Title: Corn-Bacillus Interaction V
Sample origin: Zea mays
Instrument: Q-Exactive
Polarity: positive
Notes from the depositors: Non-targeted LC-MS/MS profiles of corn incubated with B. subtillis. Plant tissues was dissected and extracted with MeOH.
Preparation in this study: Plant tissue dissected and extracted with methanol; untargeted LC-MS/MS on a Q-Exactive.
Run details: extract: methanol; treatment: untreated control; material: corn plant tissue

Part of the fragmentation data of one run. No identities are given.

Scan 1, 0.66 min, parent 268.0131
peakList = [
    (263.0073, 999),
    (244.9970, 840),
    (219.0181, 675),
    (205.0022, 193),
    (201.0103, 413),
    (196.9927, 201),
    (186.9916, 432),
    (180.0117, 571),
    (173.0124, 646),
    (164.0170, 253),
    (155.0020, 342),
    (136.0638, 266),
    (130.9821, 561),
    (116.9664, 201)
]

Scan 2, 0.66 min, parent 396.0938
peakList = [
    (396.0924, 954),
    (374.9547, 274),
    (346.9664, 201),
    (328.9552, 172),
    (284.9620, 60),
    (281.1492, 685),
    (270.9436, 334),
    (260.9639, 59),
    (242.9521, 139),
    (233.0311, 414),
    (231.0479, 999),
    (176.9400, 73),
    (163.0405, 124),
    (86.0972, 86)
]

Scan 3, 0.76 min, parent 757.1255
peakList = [
    (577.0622, 220),
    (475.0301, 200),
    (457.0194, 402),
    (401.0286, 235),
    (298.0234, 534),
    (280.0127, 999),
    (268.0131, 192),
    (265.9974, 486),
    (258.0285, 186),
    (256.0130, 477),
    (247.9864, 188),
    (244.0136, 227),
    (240.0182, 399),
    (226.0024, 362)
]

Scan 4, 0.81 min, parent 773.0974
peakList = [
    (413.0046, 504),
    (346.9964, 351),
    (295.9840, 371),
    (277.9745, 663),
    (269.9691, 316),
    (253.9743, 483),
    (252.9661, 584),
    (251.9633, 386),
    (241.9791, 499),
    (235.9645, 380),
    (234.9900, 836),
    (225.9805, 528),
    (195.9692, 999),
    (158.9763, 387)
]

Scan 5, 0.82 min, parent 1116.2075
peakList = [
    (577.0611, 717),
    (457.0190, 445),
    (417.0310, 209),
    (401.0293, 281),
    (322.0226, 215),
    (298.0233, 668),
    (280.0126, 999),
    (268.0169, 205),
    (265.9973, 531),
    (258.0284, 250),
    (256.0131, 482),
    (247.9902, 196),
    (240.0182, 237),
    (226.0035, 269)
]

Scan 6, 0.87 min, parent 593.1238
peakList = [
    (383.0781, 177),
    (382.0748, 999),
    (382.0051, 30),
    (365.0787, 31),
    (231.0478, 363),
    (231.0270, 20),
    (203.0528, 158),
    (186.0486, 42),
    (185.0422, 680),
    (147.0311, 30)
]

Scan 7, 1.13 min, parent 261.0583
peakList = [
    (261.0580, 999),
    (243.0515, 45),
    (237.9121, 61),
    (230.0384, 18),
    (229.0323, 256),
    (201.0388, 14),
    (169.0123, 17),
    (163.1135, 12),
    (143.1200, 54),
    (132.1034, 44),
    (90.9768, 80),
    (86.0974, 98),
    (84.9608, 56),
    (84.0451, 13)
]

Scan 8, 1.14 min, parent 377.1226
peakList = [
    (233.0267, 84),
    (198.0399, 183),
    (181.0325, 122),
    (180.0293, 999),
    (180.0070, 28),
    (169.0291, 27),
    (168.0665, 21),
    (163.0403, 20),
    (152.0345, 172),
    (147.0457, 32),
    (140.0706, 32),
    (96.0453, 24),
    (85.0293, 36)
]

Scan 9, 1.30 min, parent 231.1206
peakList = [
    (231.1205, 999),
    (222.9472, 57),
    (208.9588, 116),
    (204.9333, 106),
    (194.9510, 20),
    (186.1148, 21),
    (176.9388, 114),
    (174.1299, 23),
    (164.9856, 63),
    (158.9298, 59),
    (121.0658, 22),
    (102.9712, 23),
    (86.0973, 22),
    (84.9599, 178)
]

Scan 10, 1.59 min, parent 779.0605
peakList = [
    (454.9986, 526),
    (409.0092, 133),
    (277.0064, 86),
    (273.0331, 135),
    (264.9904, 140),
    (255.0176, 307),
    (237.0072, 999),
    (221.0009, 111),
    (218.9979, 145),
    (202.9888, 88),
    (177.0097, 127),
    (163.0391, 559),
    (158.9986, 125),
    (150.9935, 112)
]

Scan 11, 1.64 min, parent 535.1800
peakList = [
    (373.1322, 100),
    (338.0508, 440),
    (299.0614, 198),
    (249.0871, 358),
    (217.0608, 328),
    (194.0449, 146),
    (191.0477, 148),
    (166.0732, 117),
    (165.0661, 999),
    (149.0473, 296),
    (138.0567, 165),
    (137.0728, 141),
    (102.0561, 190),
    (75.0443, 146)
]

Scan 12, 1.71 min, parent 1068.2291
peakList = [
    (546.0750, 275),
    (545.0715, 999),
    (485.0508, 327),
    (444.0427, 213),
    (443.0401, 975),
    (425.0294, 814),
    (403.0455, 236),
    (385.0347, 379),
    (264.0177, 206),
    (250.0022, 488),
    (240.0181, 512),
    (231.9918, 295),
    (222.0074, 235),
    (210.0076, 275)
]

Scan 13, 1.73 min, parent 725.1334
peakList = [
    (545.0715, 372),
    (485.0507, 258),
    (444.0433, 221),
    (443.0401, 999),
    (425.0294, 814),
    (385.0345, 362),
    (250.0023, 451),
    (240.0181, 633),
    (231.9919, 282),
    (224.0234, 229),
    (222.0076, 281),
    (210.0075, 379),
    (147.0442, 797),
    (84.9599, 238)
]

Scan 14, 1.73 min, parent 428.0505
peakList = [
    (340.0345, 233),
    (323.0267, 70),
    (322.0233, 348),
    (298.0230, 396),
    (282.0285, 113),
    (280.0126, 330),
    (264.0175, 135),
    (258.0285, 241),
    (242.0345, 97),
    (241.0214, 106),
    (240.0181, 999),
    (224.0234, 184),
    (222.0078, 207),
    (84.9599, 88)
]

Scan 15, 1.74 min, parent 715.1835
peakList = [
    (183.0483, 54),
    (182.0450, 516),
    (165.0380, 85),
    (164.0344, 999),
    (148.0475, 71),
    (147.0442, 655),
    (136.0392, 24),
    (119.0493, 25)
]

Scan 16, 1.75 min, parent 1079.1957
peakList = [
    (573.0719, 283),
    (572.0573, 945),
    (545.0714, 452),
    (443.0412, 508),
    (425.0327, 326),
    (340.0338, 455),
    (322.0227, 645),
    (298.0229, 491),
    (280.0135, 453),
    (264.0178, 315),
    (258.0327, 288),
    (240.0181, 999),
    (222.0110, 307),
    (147.0443, 400)
]

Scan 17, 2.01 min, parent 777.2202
peakList = [
    (242.0660, 225),
    (225.0593, 125),
    (224.0556, 939),
    (212.0555, 400),
    (197.0639, 66),
    (196.0606, 593),
    (195.0484, 114),
    (194.0449, 999),
    (181.0370, 125),
    (167.0535, 74),
    (166.0500, 879),
    (153.0545, 56),
    (137.0472, 50),
    (123.0441, 48)
]

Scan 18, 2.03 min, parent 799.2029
peakList = [
    (427.1045, 191),
    (426.1010, 999),
    (409.0996, 35),
    (396.0905, 149),
    (291.9901, 39),
    (266.9826, 42),
    (232.0509, 37),
    (231.0478, 486),
    (209.9850, 60),
    (203.0527, 166),
    (191.0553, 145),
    (186.0457, 62),
    (185.0422, 821),
    (166.0500, 38)
]

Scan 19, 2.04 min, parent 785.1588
peakList = [
    (485.0509, 578),
    (429.0606, 381),
    (312.0386, 604),
    (294.0281, 859),
    (282.0287, 423),
    (280.0125, 611),
    (272.0440, 477),
    (270.0284, 527),
    (262.0021, 348),
    (258.0284, 431),
    (254.0337, 683),
    (240.0181, 599),
    (185.0422, 457),
    (177.0548, 999)
]

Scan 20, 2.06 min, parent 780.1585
peakList = [
    (397.0942, 284),
    (396.0910, 988),
    (343.1329, 170),
    (242.0693, 143),
    (231.0475, 740),
    (224.0587, 192),
    (203.0557, 190),
    (199.0397, 149),
    (196.0632, 146),
    (194.0454, 232),
    (185.0421, 999),
    (177.0572, 323),
    (166.0503, 231),
    (163.0402, 115)
]

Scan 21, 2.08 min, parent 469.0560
peakList = [
    (310.0013, 151),
    (291.9899, 420),
    (279.9898, 156),
    (255.9945, 121),
    (249.9797, 213),
    (239.9961, 200),
    (234.9900, 509),
    (216.9798, 189),
    (171.0653, 999),
    (166.0500, 242),
    (158.9740, 288),
    (157.0499, 257),
    (132.9582, 118),
    (111.0441, 130)
]

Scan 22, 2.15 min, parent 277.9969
peakList = [
    (277.9971, 47),
    (258.0284, 30),
    (240.0180, 37),
    (228.0181, 26),
    (149.0233, 24),
    (120.9810, 98),
    (102.9703, 210),
    (86.0966, 171),
    (84.9599, 999)
]

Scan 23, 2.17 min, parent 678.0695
peakList = [
    (367.0464, 90),
    (351.0522, 170),
    (339.0522, 207),
    (291.9989, 194),
    (274.9956, 214),
    (263.9982, 434),
    (248.0028, 593),
    (237.0091, 94),
    (236.0036, 999),
    (233.9914, 260),
    (216.0297, 93),
    (166.0501, 812),
    (116.9666, 117),
    (110.0611, 86)
]

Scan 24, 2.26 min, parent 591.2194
peakList = [
    (591.2128, 473),
    (430.1772, 111),
    (429.1738, 470),
    (365.1208, 75),
    (351.1052, 83),
    (268.1234, 154),
    (267.1201, 999),
    (233.0750, 26),
    (232.0707, 148),
    (219.0632, 32),
    (175.0365, 36)
]

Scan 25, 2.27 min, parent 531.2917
peakList = [
    (531.2925, 999),
    (505.0736, 113),
    (487.0651, 90),
    (445.0519, 130),
    (421.0442, 138),
    (415.0330, 195),
    (403.0345, 837),
    (385.0239, 374),
    (370.2439, 78),
    (369.2388, 270),
    (284.1609, 102),
    (283.1544, 198),
    (277.1952, 111),
    (140.0696, 79)
]

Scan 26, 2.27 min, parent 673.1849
peakList = [
    (673.1832, 999),
    (511.1412, 257),
    (509.9836, 60),
    (478.5443, 63),
    (403.0393, 130),
    (385.0242, 65),
    (362.1229, 59),
    (356.1278, 69),
    (272.9778, 55),
    (202.7654, 55),
    (147.0455, 112),
    (109.0545, 47),
    (104.9035, 46),
    (86.9683, 49)
]

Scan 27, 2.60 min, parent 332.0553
peakList = [
    (289.1486, 62),
    (287.0309, 60),
    (286.0235, 433),
    (269.0210, 115),
    (268.0129, 999),
    (264.1595, 286),
    (258.0332, 68),
    (250.0069, 70),
    (244.0969, 79),
    (240.0179, 86),
    (194.1177, 134),
    (121.0664, 145),
    (102.9704, 174),
    (84.9599, 895)
]

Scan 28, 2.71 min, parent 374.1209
peakList = [
    (227.1317, 139),
    (227.0947, 94),
    (212.0921, 205),
    (194.0451, 770),
    (167.0558, 89),
    (166.0501, 999),
    (164.0446, 108),
    (163.1132, 73),
    (163.0392, 845),
    (145.1033, 114),
    (138.0567, 90),
    (137.0615, 87),
    (109.1022, 51),
    (95.0504, 106)
]

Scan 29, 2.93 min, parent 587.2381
peakList = [
    (579.1597, 208),
    (458.2033, 568),
    (440.1909, 263),
    (339.0526, 205),
    (314.1451, 337),
    (297.1035, 168),
    (280.1584, 655),
    (280.1305, 169),
    (196.1719, 172),
    (145.0626, 312),
    (140.0695, 256),
    (98.9329, 165),
    (86.0611, 999),
    (85.0290, 176)
]

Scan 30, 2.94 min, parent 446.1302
peakList = [
    (429.1107, 175),
    (411.0950, 277),
    (399.1002, 161),
    (395.1783, 234),
    (393.0914, 206),
    (381.0883, 79),
    (337.0970, 151),
    (321.0971, 306),
    (319.0872, 74),
    (175.0265, 396),
    (166.0952, 88),
    (165.0913, 999),
    (157.0156, 208),
    (137.0610, 128)
]

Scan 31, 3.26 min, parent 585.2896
peakList = [
    (585.2885, 999),
    (219.0688, 42),
    (184.0761, 31),
    (175.0768, 36),
    (145.8610, 26),
    (137.0610, 83),
    (135.1198, 23),
    (89.0606, 26),
    (85.0292, 27),
    (81.0708, 21),
    (81.0340, 24)
]

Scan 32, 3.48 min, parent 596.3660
peakList = [
    (350.2473, 96),
    (349.2440, 370),
    (275.2049, 250),
    (270.1815, 96),
    (269.1750, 742),
    (229.1438, 999),
    (177.1296, 96),
    (173.1188, 117),
    (155.1081, 103),
    (154.0518, 226),
    (149.1343, 82),
    (109.1026, 229),
    (81.0709, 127),
    (80.9489, 93)
]

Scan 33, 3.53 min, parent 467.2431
peakList = [
    (467.2397, 999),
    (435.2226, 143),
    (393.2091, 155),
    (375.1983, 129),
    (323.1920, 54),
    (267.1624, 58),
    (249.1525, 47),
    (245.0975, 37),
    (233.0941, 62),
    (140.0682, 389),
    (137.0616, 136),
    (127.0407, 48),
    (107.0868, 46),
    (105.0709, 50)
]

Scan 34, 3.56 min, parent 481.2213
peakList = [
    (352.2209, 201),
    (351.2172, 798),
    (296.1980, 81),
    (295.1900, 332),
    (278.1830, 235),
    (277.1796, 999),
    (249.1851, 220),
    (231.1782, 194),
    (203.1796, 144),
    (175.1146, 80),
    (137.0599, 926),
    (135.1188, 80),
    (111.0442, 185),
    (81.0710, 77)
]

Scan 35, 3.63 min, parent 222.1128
peakList = [
    (222.1165, 999),
    (200.9725, 357),
    (178.1255, 407),
    (177.9570, 245),
    (163.0416, 250),
    (159.9694, 919),
    (159.0696, 156),
    (156.9830, 137),
    (155.9750, 334),
    (141.9588, 656),
    (135.0458, 162),
    (131.9760, 233),
    (119.0494, 450),
    (113.9638, 731)
]

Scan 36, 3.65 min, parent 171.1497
peakList = [
    (171.1523, 751),
    (150.0168, 999),
    (149.9432, 76),
    (148.9796, 216),
    (132.0058, 226),
    (131.9320, 48),
    (130.9686, 106),
    (125.9632, 40),
    (122.0212, 522),
    (106.9647, 65),
    (99.0048, 75),
    (89.0723, 550),
    (88.9539, 309),
    (83.0868, 99)
]

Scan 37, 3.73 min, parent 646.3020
peakList = [
    (571.2790, 132),
    (501.2673, 137),
    (500.2494, 304),
    (499.2479, 999),
    (481.2379, 240),
    (378.2175, 165),
    (371.1719, 157),
    (335.1745, 117),
    (233.0599, 187),
    (231.0440, 178),
    (179.0490, 269),
    (162.0226, 262),
    (81.0709, 123),
    (76.0225, 150)
]

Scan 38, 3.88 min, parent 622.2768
peakList = [
    (622.2766, 999),
    (605.2738, 36),
    (604.2802, 44),
    (602.2632, 29),
    (577.2656, 42),
    (494.2401, 200),
    (493.2338, 681),
    (475.2327, 88),
    (350.1893, 33),
    (349.1812, 245),
    (278.0742, 148),
    (251.0671, 35),
    (221.0573, 100),
    (167.0443, 31)
]

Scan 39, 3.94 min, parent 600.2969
peakList = [
    (525.2708, 38),
    (455.2502, 43),
    (454.2449, 300),
    (453.2425, 999),
    (385.1827, 99),
    (384.1715, 295),
    (368.2328, 80),
    (350.2222, 123),
    (283.1584, 55),
    (282.1569, 357),
    (275.2054, 85),
    (270.1028, 134),
    (168.0868, 118),
    (81.0707, 40)
]

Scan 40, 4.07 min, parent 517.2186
peakList = [
    (517.2175, 182),
    (423.2441, 32),
    (407.2382, 27),
    (406.2289, 261),
    (405.2252, 999),
    (350.2079, 24),
    (349.1994, 106),
    (305.1080, 21),
    (277.1801, 51),
    (201.1307, 23),
    (137.0600, 89),
    (134.9819, 59)
]

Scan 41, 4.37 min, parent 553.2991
peakList = [
    (553.2977, 999),
    (487.9342, 24),
    (374.3479, 22),
    (247.7866, 20),
    (184.0754, 44),
    (167.9760, 20),
    (107.0867, 27),
    (105.0708, 29),
    (91.0553, 23)
]

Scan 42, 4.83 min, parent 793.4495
peakList = [
    (439.1997, 32),
    (438.1971, 300),
    (437.1937, 999),
    (380.2492, 37),
    (379.2458, 148),
    (135.0804, 21)
]

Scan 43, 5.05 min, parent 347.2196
peakList = [
    (347.2197, 999),
    (277.1408, 10)
]

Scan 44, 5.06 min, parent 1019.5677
peakList = [
    (539.3091, 35),
    (538.3066, 338),
    (537.3035, 999),
    (506.2569, 23),
    (505.2539, 96),
    (311.2573, 43),
    (195.0030, 295)
]

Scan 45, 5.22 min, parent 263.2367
peakList = [
    (245.2266, 417),
    (233.1534, 261),
    (135.1170, 330),
    (133.1012, 339),
    (123.1169, 347),
    (121.1013, 448),
    (119.0855, 343),
    (109.1013, 622),
    (107.0857, 390),
    (95.0857, 990),
    (93.0700, 409),
    (91.0544, 270),
    (81.0701, 999),
    (79.0545, 299)
]

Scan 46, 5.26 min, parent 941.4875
peakList = [
    (495.2355, 22),
    (494.2336, 267),
    (493.2303, 999),
    (462.2071, 31),
    (461.2042, 130),
    (337.2737, 65),
    (325.2112, 22),
    (212.9900, 29),
    (156.9639, 240),
    (124.9376, 62)
]

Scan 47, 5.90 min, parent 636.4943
peakList = [
    (606.2416, 76),
    (605.2393, 180),
    (369.1081, 101),
    (351.0980, 82),
    (336.2001, 266),
    (335.1965, 999),
    (318.1891, 142),
    (317.1859, 502),
    (289.1910, 335),
    (271.1808, 90),
    (262.1812, 87),
    (251.1393, 128),
    (205.1702, 198),
    (85.0286, 71)
]

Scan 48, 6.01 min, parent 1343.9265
peakList = [
    (665.4644, 199),
    (664.4577, 620),
    (663.4536, 819),
    (609.4012, 33),
    (608.3938, 372),
    (607.3919, 660),
    (552.3314, 304),
    (551.3276, 571),
    (497.2796, 43),
    (496.2689, 474),
    (495.2661, 999),
    (440.2074, 222),
    (439.2032, 370),
    (383.1485, 141)
]

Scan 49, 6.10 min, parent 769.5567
peakList = [
    (409.2422, 74),
    (408.2388, 298),
    (353.1793, 223),
    (352.1760, 999),
    (335.1689, 171),
    (334.1648, 818),
    (316.1546, 177),
    (306.1695, 212),
    (298.1442, 51),
    (288.1591, 303),
    (270.1486, 197),
    (260.1645, 150),
    (243.1413, 92),
    (242.1540, 198)
]

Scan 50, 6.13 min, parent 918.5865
peakList = [
    (877.5554, 193),
    (859.5338, 315),
    (641.2631, 407),
    (640.2844, 354),
    (639.2863, 334),
    (599.2522, 601),
    (581.2400, 999),
    (580.2668, 269),
    (579.2615, 336),
    (571.2565, 304),
    (566.2469, 270),
    (565.2469, 416),
    (504.2484, 385),
    (503.2443, 447)
]

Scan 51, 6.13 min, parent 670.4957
peakList = [
    (610.4694, 310),
    (456.3059, 174),
    (396.2736, 181),
    (350.2034, 132),
    (326.1602, 195),
    (312.1429, 141),
    (294.1333, 417),
    (284.1542, 228),
    (251.1474, 265),
    (250.1439, 999),
    (210.0763, 350),
    (208.1335, 500),
    (182.0813, 285),
    (164.0709, 136)
]

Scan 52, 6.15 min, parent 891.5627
peakList = [
    (891.5662, 183),
    (614.2698, 351),
    (613.2645, 999),
    (612.2582, 845),
    (572.2578, 266),
    (571.2550, 833),
    (570.2458, 343),
    (569.2687, 292),
    (527.2661, 182),
    (496.2465, 234),
    (495.2401, 189),
    (483.2414, 160),
    (424.2227, 354),
    (423.2183, 896)
]

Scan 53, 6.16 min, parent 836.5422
peakList = [
    (682.4514, 62),
    (681.4484, 103),
    (526.2196, 64),
    (495.1955, 244),
    (494.1924, 720),
    (463.1695, 202),
    (462.1661, 669),
    (434.1712, 103),
    (416.1610, 104),
    (404.1537, 250),
    (403.1504, 999),
    (371.1256, 58),
    (343.1290, 140),
    (327.1335, 77)
]

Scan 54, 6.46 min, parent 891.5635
peakList = [
    (891.5660, 234),
    (614.2684, 355),
    (613.2641, 999),
    (612.2587, 888),
    (572.2571, 285),
    (571.2557, 809),
    (570.2462, 268),
    (569.2604, 223),
    (552.2448, 165),
    (551.2516, 149),
    (527.2748, 153),
    (495.2483, 155),
    (424.2210, 244),
    (423.2179, 560)
]

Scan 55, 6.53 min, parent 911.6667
peakList = [
    (438.2213, 117),
    (420.2099, 89),
    (397.2123, 44),
    (396.2021, 215),
    (379.1975, 226),
    (378.1920, 999),
    (361.1888, 89),
    (360.1814, 335),
    (342.1758, 104),
    (332.1849, 272),
    (314.1743, 337),
    (296.1648, 167),
    (286.1853, 92),
    (268.1732, 94)
]

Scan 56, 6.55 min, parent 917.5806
peakList = [
    (917.5795, 344),
    (885.5519, 385),
    (641.2998, 342),
    (640.2873, 379),
    (639.2825, 674),
    (607.2570, 487),
    (580.2651, 355),
    (579.2616, 757),
    (565.2455, 697),
    (552.2729, 450),
    (521.2554, 360),
    (504.2490, 421),
    (503.2452, 999),
    (465.2285, 354)
]

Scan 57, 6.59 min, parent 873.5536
peakList = [
    (873.5536, 278),
    (597.2634, 41),
    (596.2590, 358),
    (595.2557, 874),
    (594.2480, 252),
    (567.2628, 29),
    (563.2284, 23),
    (537.2409, 41),
    (536.2376, 404),
    (535.2346, 999),
    (521.2170, 24),
    (463.2111, 60),
    (462.2031, 70),
    (461.1969, 78)
]

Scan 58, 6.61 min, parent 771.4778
peakList = [
    (429.1295, 110),
    (380.1217, 34),
    (379.1149, 116),
    (366.1000, 88),
    (365.0988, 486),
    (347.0881, 129),
    (345.1119, 39),
    (334.0760, 188),
    (333.0718, 999),
    (95.0863, 20),
    (83.0862, 21)
]

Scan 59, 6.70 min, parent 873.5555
peakList = [
    (873.5545, 250),
    (596.2595, 338),
    (595.2557, 872),
    (594.2696, 227),
    (593.2767, 65),
    (537.2443, 47),
    (536.2374, 402),
    (535.2345, 999),
    (534.2608, 86),
    (533.2572, 45),
    (507.2473, 38),
    (463.2102, 52),
    (462.2137, 56),
    (461.1956, 60)
]

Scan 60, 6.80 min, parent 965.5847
peakList = [
    (933.5878, 215),
    (687.2889, 270),
    (685.3931, 613),
    (684.3808, 254),
    (683.3748, 709),
    (655.2847, 260),
    (641.2726, 198),
    (601.2350, 999),
    (536.2466, 197),
    (404.2043, 521),
    (281.1332, 540),
    (269.1324, 223),
    (253.1378, 539),
    (81.0706, 209)
]

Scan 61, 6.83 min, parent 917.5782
peakList = [
    (917.5807, 194),
    (886.5560, 219),
    (885.5532, 253),
    (640.2961, 175),
    (639.2839, 350),
    (608.2682, 176),
    (607.2554, 452),
    (589.2468, 241),
    (579.2629, 239),
    (565.2447, 205),
    (553.2850, 177),
    (552.2709, 584),
    (551.2667, 999),
    (503.2459, 296)
]

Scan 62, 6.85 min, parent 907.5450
peakList = [
    (907.5469, 81),
    (630.2460, 96),
    (629.2493, 212),
    (628.2528, 92),
    (597.2349, 57),
    (596.2567, 113),
    (595.2682, 47),
    (569.2549, 43),
    (568.2753, 37),
    (555.2302, 48),
    (554.2245, 409),
    (553.2213, 999),
    (526.2285, 55),
    (525.2266, 127)
]

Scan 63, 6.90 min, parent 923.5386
peakList = [
    (923.5272, 248),
    (646.2356, 376),
    (645.2321, 767),
    (644.2469, 106),
    (629.2245, 445),
    (571.2407, 75),
    (570.2191, 490),
    (569.2160, 999),
    (556.1954, 586),
    (541.2349, 167),
    (537.2372, 162),
    (478.2081, 140),
    (380.1699, 320),
    (362.1662, 200)
]

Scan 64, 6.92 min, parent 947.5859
peakList = [
    (916.5656, 444),
    (915.5680, 357),
    (669.2885, 394),
    (638.2750, 369),
    (637.2671, 999),
    (636.2602, 339),
    (622.2569, 226),
    (621.2410, 145),
    (605.2431, 119),
    (578.2606, 168),
    (577.2480, 400),
    (553.2234, 352),
    (535.2392, 146),
    (327.2958, 170)
]

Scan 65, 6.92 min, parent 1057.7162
peakList = [
    (734.4825, 292),
    (733.4790, 553),
    (622.4922, 372),
    (621.4861, 869),
    (599.5211, 85),
    (576.5070, 126),
    (575.5051, 187),
    (347.2198, 302),
    (134.9819, 999),
    (123.1183, 101),
    (109.1025, 90),
    (95.0866, 281),
    (93.0708, 101),
    (81.0702, 335)
]

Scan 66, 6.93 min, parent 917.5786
peakList = [
    (886.5560, 317),
    (885.5535, 399),
    (625.2667, 136),
    (608.2597, 439),
    (607.2561, 999),
    (592.2302, 237),
    (591.2271, 225),
    (590.2487, 386),
    (589.2457, 851),
    (579.2415, 109),
    (578.2109, 174),
    (577.2084, 380),
    (564.2701, 122),
    (563.2689, 289)
]

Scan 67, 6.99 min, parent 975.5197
peakList = [
    (929.5261, 30),
    (908.5578, 97),
    (907.5297, 134),
    (633.2186, 61),
    (630.2477, 34),
    (629.2358, 105),
    (593.2117, 23),
    (576.2133, 35),
    (575.2064, 136),
    (555.2342, 67),
    (554.2256, 391),
    (553.2215, 999),
    (526.2403, 57),
    (525.2274, 118)
]
